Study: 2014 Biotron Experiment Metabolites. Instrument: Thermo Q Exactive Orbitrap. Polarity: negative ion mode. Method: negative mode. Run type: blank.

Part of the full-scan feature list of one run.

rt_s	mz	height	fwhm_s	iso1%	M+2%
571	145.924	1.8e4	6	-	-
571	112.960	1.8e4	6	-	-
572	243.123	2.1e4	7	-	-
573	173.082	1.7e4	9	-	-
573	87.008	1.9e5	3	-	-
573	141.019	1.7e4	4	-	-
573	264.934	1.6e4	2	-	-
574	110.025	2.0e4	2	-	-
575	343.212	2.5e4	9	-	-
575	436.877	2.3e4	15	-	-
575	130.993	1.9e4	3	-	-
575	114.990	9.8e4	4	-	-
576	87.008	1.8e5	1	-	-
576	214.144	9.3e4	4	11	-
576	140.986	4.3e4	8	-	-
576	379.922	2.3e4	3	23	-
576	266.848	2.0e4	2	-	-
576	227.092	4.4e4	6	-	-
577	89.024	1.1e5	12	-	-
577	127.015	8.6e4	145	-	-
577	87.008	1.8e5	4	-	-
577	145.931	7.1e4	47	-	-
577	110.025	1.8e4	5	-	-
577	99.925	1.8e4	12	-	-
577	302.899	2.2e4	12	-	-
577	342.872	1.7e4	5	-	-
577	116.035	1.6e4	2	-	-
578	100.933	7.0e4	15	-	-
578	118.927	5.5e4	4	-	-
578	191.932	3.6e4	28	-	-
578	190.991	2.1e4	3	-	-
578	197.029	2.0e4	6	-	-
578	139.004	1.8e4	1	-	-
579	343.905	1.7e4	5	-	-
579	442.893	3.1e4	3	-	-
579	159.979	2.7e4	61	-	-
580	114.990	9.9e4	8	-	-
580	140.986	4.3e4	3	-	-
580	456.861	1.9e4	11	-	-
580	198.894	1.9e4	13	-	-
580	158.979	1.8e5	355	-	-
580	243.123	1.9e4	3	-	-
580	327.906	1.7e4	2	-	-
581	92.025	1.7e4	5	-	-
581	175.959	1.4e5	353	-	-
581	144.923	1.2e5	28	-	-
582	176.960	6.0e4	242	-	-
582	129.019	3.1e4	19	-	-
582	330.899	1.9e4	6	-	-
582	241.892	1.9e4	3	-	-
582	191.928	1.8e4	3	-	-
582	146.961	1.2e5	37	-	-
582	137.006	1.8e4	15	-	-
583	227.128	4.4e4	5	-	-
583	118.927	5.3e4	2	-	-
583	343.905	1.7e4	4	-	-
584	96.960	1.6e5	8	-	-
584	118.992	2.9e4	23	-	-
585	118.927	5.2e4	6	-	-
586	82.971	3.9e4	185	-	-
586	112.015	3.1e4	109	-	-
586	142.996	2.7e4	31	-	-
586	201.932	1.8e4	1	-	-
587	140.986	3.8e4	2	-	-
587	112.040	1.9e4	14	-	-
587	140.035	1.7e4	3	-	-
587	112.973	5.1e4	3	-	-
587	199.097	2.6e4	7	-	-
588	78.958	2.7e4	7	-	-
588	396.891	2.0e4	6	-	-
589	96.960	1.5e5	4	-	-
589	159.103	3.7e4	4	-	-
589	160.976	3.1e4	86	-	-
589	110.036	1.7e4	1	-	-
589	89.024	1.1e5	11	-	-
589	237.113	4.6e4	4	-	-
589	140.986	4.4e4	2	-	-
589	308.916	2.8e4	15	-	-
589	251.129	2.2e4	2	-	-
589	224.999	1.7e4	2	-	-
589	112.953	2.9e4	29	-	-
590	257.100	2.7e4	14	-	-
590	197.940	2.1e4	5	-	-
590	455.072	2.0e4	4	-	-
591	189.113	1.1e5	14	14	-
591	145.924	1.8e4	6	-	-
591	154.996	3.8e4	66	-	-
591	118.927	5.4e4	5	-	-
592	96.960	1.5e5	3	-	-
592	171.103	9.1e4	16	-	-
592	144.045	3.6e4	9	-	-
592	113.017	2.7e4	12	-	-
592	110.025	2.0e4	7	-	-
592	193.090	2.3e4	4	-	-
593	99.008	2.9e4	32	-	-
593	239.090	1.9e4	9	-	-
593	75.008	7.3e4	23	-	-
593	130.966	1.9e4	6	-	-
594	140.986	4.6e4	5	-	-
594	129.936	5.1e4	167	-	-
594	256.920	2.0e4	5	-	-
594	226.918	1.8e4	3	-	-
595	90.981	2.1e4	4	-	-
595	266.923	1.8e4	4	-	-
595	115.015	2.5e4	19	-	-
596	118.927	5.3e4	4	-	-
596	162.893	1.6e4	6	-	-
596	146.961	1.4e5	31	-	-
596	140.986	4.6e4	2	-	-
596	420.906	3.6e4	124	-	-
596	118.992	2.9e4	17	-	-
597	96.009	1.9e4	26	-	-
597	113.011	1.7e4	4	-	-
597	119.025	1.7e4	5	-	-
597	236.929	1.9e4	2	-	-
598	244.947	2.4e4	53	-	-
598	191.928	1.8e4	2	-	-
598	112.972	4.4e4	10	-	-
598	488.893	2.3e4	24	-	-
599	89.024	1.1e5	3	-	-
599	223.095	4.7e4	4	-	-
599	291.082	1.7e4	3	-	-
599	87.008	1.9e5	21	-	-
599	80.974	8.3e4	271	-	-
599	331.139	1.9e4	4	-	-
600	140.986	4.6e4	1	-	-
601	385.938	1.9e4	3	-	-
601	229.997	2.1e4	4	-	-
601	140.986	5.2e4	3	-	-
601	330.899	1.8e4	4	-	-
602	112.960	1.6e4	12	-	-
602	100.004	5.1e4	70	-	-
603	96.960	1.5e5	1	-	-
603	132.992	1.8e4	7	-	-
603	78.958	2.5e4	12	-	-
603	130.984	2.0e4	14	-	-
604	87.008	1.9e5	4	-	-
604	96.009	1.8e4	16	-	-
604	213.056	1.8e4	3	-	-
604	140.986	5.2e4	2	-	-
604	239.092	2.3e4	3	-	-
604	296.981	1.9e4	15	-	-
604	143.035	1.7e4	3	-	-
605	141.019	1.9e4	5	-	-
605	144.923	1.2e5	7	-	-
605	241.108	4.0e4	4	-	-
605	123.020	1.7e4	6	-	-
605	96.960	1.4e5	4	-	-
605	195.102	1.8e4	6	-	-
605	145.051	1.6e4	9	-	-
606	198.894	2.0e4	6	-	-
606	205.012	1.6e4	2	-	-
606	385.938	1.7e4	2	27	-
606	140.986	5.7e4	2	-	-
607	75.008	7.1e4	7	-	-
607	126.979	1.1e5	17	-	-
607	137.024	8.4e4	14	-	-
607	365.886	1.9e4	7	-	-
608	87.008	1.7e5	4	-	-
608	140.986	4.7e4	2	-	-
608	103.040	1.7e4	2	-	-
609	243.947	5.9e4	260	-	-
609	414.890	1.8e4	2	-	-
609	318.951	1.7e4	5	-	-
609	173.118	2.3e4	5	-	-
609	139.004	1.9e4	6	-	-
609	296.147	1.8e4	3	-	-
609	139.015	1.6e4	4	-	-
609	156.925	1.6e4	8	-	-
609	228.160	1.2e5	4	17	-
609	99.925	1.8e4	3	-	-
610	96.960	1.6e5	7	-	-
610	129.976	1.1e5	90	-	-
610	347.244	2.8e4	3	-	-
610	118.927	4.6e4	2	-	-
610	256.920	1.7e4	8	-	-
611	249.022	2.3e4	5	-	-
611	163.941	1.7e4	14	-	-
611	254.917	2.9e4	194	-	-
611	92.928	2.1e4	3	-	-
612	114.990	1.1e5	44	-	-
612	144.923	1.1e5	3	-	-
612	143.035	2.2e4	10	-	-
612	100.933	7.0e4	24	-	-
612	137.006	1.9e4	8	-	-
613	98.024	4.8e4	151	-	-
613	118.933	1.6e4	6	-	-
613	262.976	2.0e4	2	-	-
614	113.017	3.2e4	19	-	-
614	362.969	3.1e4	6	-	-
615	582.880	1.9e4	5	-	-
615	123.009	1.7e4	3	-	-
615	100.933	7.1e4	9	-	-
615	140.986	5.4e4	3	-	-
615	118.933	2.0e4	9	-	-
616	442.894	2.2e4	18	-	-
616	75.008	7.0e4	8	-	-
616	72.992	2.2e4	19	-	-
617	92.025	2.0e4	3	-	-
617	236.930	1.9e4	1	-	-
617	93.007	9.6e4	29	-	-
617	118.927	5.4e4	7	-	-
618	87.008	1.8e5	3	-	-
618	138.019	6.1e4	7	-	-
618	155.071	3.9e4	7	-	-
618	268.868	1.7e4	11	-	-
618	89.024	1.2e5	28	-	-
618	239.092	7.0e4	5	8	-
618	294.953	2.8e4	49	-	-
618	129.019	2.6e4	10	-	-
619	104.954	1.4e5	100	-	-
619	146.923	7.3e4	20	-	-
620	225.113	2.6e4	4	-	-
620	556.881	1.7e4	9	-	-
620	347.243	2.5e4	4	-	-
621	179.071	1.8e4	2	-	-
621	87.008	1.7e5	2	-	-
621	129.019	2.6e4	15	-	-
621	139.015	1.7e4	4	-	-
621	126.979	9.2e4	62	-	-
621	330.898	1.6e4	1	-	-
622	144.923	1.2e5	23	-	-
622	164.947	8.6e4	418	-	-
622	181.087	3.0e4	4	-	-
622	130.965	2.1e4	7	-	-
622	124.983	2.0e4	5	-	-
622	162.893	1.7e4	3	-	-
622	165.019	1.6e4	12	-	-
622	140.986	5.6e4	7	-	-
622	136.015	2.4e4	53	-	-
622	302.899	1.9e4	10	-	-
622	126.020	1.9e4	9	-	-
622	99.925	1.9e4	6	-	-
623	159.103	1.2e5	7	12	-
623	75.008	7.1e4	9	-	-
623	137.024	3.8e4	19	-	-
623	213.113	3.6e4	5	-	-
623	227.090	2.8e4	8	-	-
623	262.976	1.7e4	6	-	-
624	264.012	3.0e4	8	-	-
624	193.087	2.4e4	6	-	-
624	96.960	1.5e5	2	-	-
625	191.946	1.8e4	2	-	-
625	112.972	4.7e4	22	-	-
625	90.994	3.9e4	19	-	-
626	96.960	1.6e5	10	-	-
626	172.941	4.0e4	284	-	-
627	100.933	7.7e4	23	-	-
627	246.936	3.1e4	148	-	-
628	225.113	2.3e4	6	-	-
628	140.986	5.4e4	5	-	-
628	196.941	1.7e4	5	-	-
629	96.009	2.2e4	2	-	-
630	379.010	2.1e4	4	-	-
630	167.071	1.6e4	3	-	-
630	138.860	1.9e4	8	-	-
631	117.019	4.2e4	110	-	-
631	89.024	1.1e5	5	-	-
631	157.050	1.6e4	2	-	-
631	177.040	2.0e4	6	-	-
632	138.019	7.5e4	18	-	-
632	118.927	4.7e4	3	-	-
632	90.994	3.6e4	3	-	-
632	213.113	1.7e4	2	-	-
632	93.007	9.6e4	16	-	-
632	162.982	9.1e4	232	-	-
632	211.097	2.5e4	4	-	-
632	140.035	1.7e4	6	-	-
633	75.008	7.3e4	12	-	-
633	112.973	4.2e4	3	-	-
634	127.015	8.2e4	25	-	-
634	140.986	6.5e4	7	-	-
634	78.958	2.6e4	54	-	-
634	237.110	4.2e4	5	10	-
634	305.098	2.1e4	2	-	-
634	198.894	1.9e4	1	-	-
634	226.918	1.7e4	2	-	-
635	113.011	1.7e4	4	-	-
635	112.982	7.6e4	11	-	-
635	118.927	4.4e4	3	-	-
635	185.118	2.2e4	6	-	-
635	450.278	2.1e4	3	-	-
636	145.051	1.9e4	12	-	-
636	306.918	9.6e4	358	-	-
636	301.071	3.6e4	5	-	-
636	145.924	1.8e4	17	-	-
637	203.129	2.0e4	7	-	-
637	197.963	4.5e4	129	-	-
637	112.973	5.5e4	3	-	-
637	90.994	5.0e4	9	-	-
637	115.040	2.3e4	32	-	-
638	397.220	7.2e4	7	27	-
638	157.087	2.5e4	10	-	-
638	180.079	5.9e4	5	-	-
638	465.207	2.6e4	3	-	-
638	508.875	1.7e4	4	-	-
639	87.008	1.9e5	17	6	-
639	179.071	4.4e4	5	15	-
639	168.030	2.5e4	10	-	-
639	488.893	2.0e4	22	-	-
639	247.059	1.6e4	4	-	-
640	118.927	4.4e4	5	-	-
640	75.008	7.4e4	25	-	-
640	173.118	5.3e4	4	-	-
640	139.004	1.8e4	2	-	-
640	333.022	1.0e5	4	13	-
641	113.011	1.8e4	7	-	-
641	310.163	8.4e4	4	18	-
641	378.151	2.8e4	3	-	-
641	334.911	1.8e4	3	-	-
642	254.926	8.4e4	420	-	-
642	187.942	2.1e4	11	-	-
642	110.025	1.9e4	5	-	-
642	156.925	1.8e4	5	-	-
642	210.040	1.7e4	5	-	-
642	449.276	5.6e4	4	30	-
642	145.931	3.7e4	2	-	-
642	87.008	1.9e5	30	-	-
642	225.113	3.0e4	5	-	-
643	110.036	1.8e4	6	-	-
643	112.040	2.0e4	8	-	-
644	131.035	2.4e4	7	-	-
644	113.011	1.8e4	5	-	-
644	72.992	1.7e4	5	-	-
644	118.927	5.2e4	12	-	-
645	89.024	1.2e5	17	-	-
645	140.986	6.6e4	5	-	-
645	267.087	5.8e4	4	-	-
645	300.932	2.9e4	45	-	-
645	134.047	1.7e4	3	-	-
645	225.150	8.6e4	4	19	-
645	582.880	2.1e4	11	-	-
645	96.960	1.6e5	6	-	-
645	170.944	9.9e4	366	-	-
646	114.990	1.1e5	38	-	-
646	140.986	6.7e4	4	-	-
646	169.087	3.8e4	5	-	-
646	269.139	2.4e4	4	-	-
646	113.024	3.8e4	97	-	-
646	106.041	3.2e4	2	-	-
646	129.019	2.8e4	15	-	-
648	113.017	3.5e4	11	-	-
648	83.036	3.4e4	101	-	-
648	123.009	1.9e4	13	-	-
649	194.966	1.9e4	3	-	-
649	100.933	6.6e4	4	-	-
649	112.954	2.9e4	11	-	-
649	99.925	1.7e4	6	-	-
650	100.004	4.6e4	23	-	-
650	227.128	3.7e4	5	-	-
650	138.860	1.6e4	3	-	-
650	126.020	1.6e4	5	-	-
651	96.009	1.8e4	16	-	-
651	93.007	9.1e4	11	-	-
651	187.097	2.0e4	13	-	-
651	100.961	1.8e4	8	-	-
651	171.066	1.8e4	4	-	-
652	322.913	4.7e4	136	-	-
653	163.897	1.7e4	5	-	-
653	92.025	1.9e4	4	-	-
654	140.986	6.3e4	6	-	-
654	112.960	1.6e4	8	-	-
655	169.087	1.6e4	6	-	-
655	141.031	1.6e4	4	-	-
655	118.927	4.6e4	3	-	-
656	96.960	1.3e5	1	-	-
656	165.979	4.9e4	7	-	-
656	191.928	1.8e4	3	-	-
657	144.923	1.1e5	6	-	-
657	93.007	9.0e4	3	-	-
657	164.084	2.8e4	5	-	-
657	243.977	1.7e4	3	-	-
657	294.915	1.7e4	1	-	-
658	146.923	6.8e4	131	16	-
658	394.226	2.6e4	5	-	-
658	218.067	1.8e4	2	-	-
659	412.967	2.7e4	6	-	-
659	248.887	1.9e4	5	-	-
659	205.936	1.8e4	4	-	-
659	89.024	1.2e5	14	-	-
659	128.010	5.4e4	271	-	-
659	431.228	2.1e4	3	-	-
660	112.972	5.5e4	8	-	-
660	118.927	4.0e4	3	-	-
660	264.072	1.9e4	2	-	-
660	143.035	1.8e4	8	-	-
660	130.966	2.0e4	26	-	-
660	118.933	1.8e4	6	-	-
661	322.976	2.7e4	4	-	-
661	104.954	1.5e5	85	-	-
661	142.981	2.3e4	6	-	-
662	118.927	4.7e4	2	-	-
662	309.171	3.4e4	5	-	-
662	96.960	1.5e5	6	-	-
662	409.019	3.5e4	4	-	-
663	146.961	1.2e5	31	-	-
663	127.015	8.3e4	95	-	-
663	100.933	7.6e4	33	-	-
663	96.960	1.5e5	3	-	-
663	113.024	3.4e4	135	-	-
